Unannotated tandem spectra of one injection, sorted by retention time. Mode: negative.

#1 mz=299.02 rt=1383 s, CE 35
DOMINANT: 253.11
TRACE: 207.03; 227.02; 254.85

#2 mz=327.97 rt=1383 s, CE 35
DOMINANT: 282.02
MINOR: 235.95
TRACE: 212.96; 215.32; 232.06; 245.95; 284.08; 290.81; 299.88; 304.48; 309.99; 310.90; 311.78

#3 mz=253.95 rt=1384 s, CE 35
DOMINANT: 208.11
MAJOR: 217.98; 236.01
MINOR: 207.27; 215.91
TRACE: 163.73; 195.12; 209.02; 210.00; 211.24; 224.64; 226.01; 238.58

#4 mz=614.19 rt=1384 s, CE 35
DOMINANT: 560.78
MAJOR: 590.87; 596.85
MINOR: 476.86; 568.04
TRACE: 353.04; 492.03; 614.13

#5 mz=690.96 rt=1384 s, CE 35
DOMINANT: 644.84
MAJOR: 602.26; 673.04
MINOR: 627.08; 682.71; 690.68
TRACE: 635.16; 649.68

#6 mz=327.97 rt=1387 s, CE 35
DOMINANT: 282.01
MINOR: 235.95
TRACE: 283.07; 284.17; 289.73; 299.63; 309.91; 310.95

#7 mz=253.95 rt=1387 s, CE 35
DOMINANT: 207.98; 218.00; 235.95
MAJOR: 206.97
TRACE: 126.02; 182.96; 185.91; 197.03; 209.34; 210.04; 211.12; 215.82; 237.03; 238.77

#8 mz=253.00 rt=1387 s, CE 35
DOMINANT: 207.01
TRACE: 208.92; 237.92

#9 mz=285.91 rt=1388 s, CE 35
DOMINANT: 239.99
MINOR: 239.33
TRACE: 170.08; 198.16; 222.97; 238.07; 241.88; 248.11; 257.53; 267.32; 267.98; 286.06

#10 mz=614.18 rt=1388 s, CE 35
DOMINANT: 568.22
MAJOR: 552.47; 605.33; 610.17
MINOR: 524.06; 525.73; 526.97; 549.93; 556.28
TRACE: 561.44

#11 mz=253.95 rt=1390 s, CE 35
DOMINANT: 208.05; 217.93; 236.02
MAJOR: 207.10
MINOR: 209.53; 215.92
TRACE: 157.70; 185.08; 191.11; 195.97; 226.25; 233.87; 236.98; 239.28

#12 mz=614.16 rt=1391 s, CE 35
DOMINANT: 522.31; 567.75
MAJOR: 545.67; 591.60
MINOR: 523.46; 596.89; 599.62; 605.31

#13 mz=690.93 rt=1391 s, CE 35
DOMINANT: 644.99
MAJOR: 600.25
MINOR: 646.92; 672.91
TRACE: 623.74

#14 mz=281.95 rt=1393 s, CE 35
DOMINANT: 236.00
TRACE: 238.13; 246.08; 253.90; 264.02

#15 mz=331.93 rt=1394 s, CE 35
DOMINANT: 285.90
TRACE: 176.94; 215.93; 239.94; 244.14; 257.25; 257.98; 287.13; 296.27; 301.86; 316.98

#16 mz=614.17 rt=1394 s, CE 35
DOMINANT: 595.87; 597.58; 605.23
MAJOR: 524.02; 567.83; 568.87; 590.47
MINOR: 191.02; 469.11; 571.96; 591.69
TRACE: 569.89; 596.80

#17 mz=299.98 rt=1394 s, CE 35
DOMINANT: 254.12
MINOR: 253.14; 256.03; 281.80
TRACE: 208.08; 232.05; 238.01; 240.38; 263.93; 267.71; 270.14; 282.96; 285.20

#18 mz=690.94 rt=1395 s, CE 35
DOMINANT: 644.81
MAJOR: 640.68
MINOR: 304.05; 602.39; 626.29; 628.92; 669.88; 672.47; 673.88; 675.93
TRACE: 544.51; 662.51

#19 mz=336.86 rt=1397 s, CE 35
DOMINANT: 190.88; 292.95
MAJOR: 290.97
MINOR: 262.94; 300.98
TRACE: 245.09; 249.94; 253.15; 274.71; 277.03; 278.91; 305.98; 308.74; 327.94

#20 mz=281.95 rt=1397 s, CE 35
DOMINANT: 235.97
TRACE: 237.86; 245.85; 253.88; 263.86

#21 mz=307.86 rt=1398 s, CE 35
DOMINANT: 215.85; 263.86
MINOR: 260.90
TRACE: 135.98; 192.01; 213.01; 216.93; 219.91; 227.23; 235.78; 262.06; 272.01; 289.73; 290.38

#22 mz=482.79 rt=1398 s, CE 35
DOMINANT: 437.10; 464.76
MAJOR: 191.18; 399.08; 435.99; 439.20; 441.21; 465.47
MINOR: 336.84; 367.06; 391.20; 394.05; 423.10; 459.64

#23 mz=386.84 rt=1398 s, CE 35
DOMINANT: 341.06
MAJOR: 340.22
MINOR: 343.01; 344.02; 368.99
TRACE: 195.09; 268.97; 294.86; 297.16; 312.87; 319.01; 324.03; 372.05; 385.19

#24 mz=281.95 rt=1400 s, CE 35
DOMINANT: 235.88
TRACE: 209.13; 236.91; 238.05; 245.92; 264.07; 266.94

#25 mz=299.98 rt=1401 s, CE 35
DOMINANT: 253.95
TRACE: 113.04; 179.90; 185.14; 207.23; 209.65; 225.14; 237.87; 255.75; 263.98; 272.32; 281.34; 282.03; 283.67

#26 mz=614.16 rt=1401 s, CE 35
DOMINANT: 573.39; 606.17
MAJOR: 570.95
MINOR: 523.71; 546.83; 556.63

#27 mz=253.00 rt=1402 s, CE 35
DOMINANT: 207.05
TRACE: 178.98; 225.11

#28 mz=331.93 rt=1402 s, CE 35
DOMINANT: 285.90
MINOR: 239.94
TRACE: 126.09; 226.18; 238.03; 288.17; 296.02; 303.43; 313.88; 316.98

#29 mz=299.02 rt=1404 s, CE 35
DOMINANT: 253.07
TRACE: 207.08; 281.10

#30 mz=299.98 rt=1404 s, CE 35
DOMINANT: 254.17
MINOR: 253.07
TRACE: 198.11; 212.03; 229.02; 231.63; 237.11; 255.89; 261.92; 271.85; 280.09; 281.82; 282.45; 284.16

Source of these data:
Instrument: LTQ-FT (Thermo Fisher Scientific)
Run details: blank or medium control
Title: LC-MS analysis of parsley
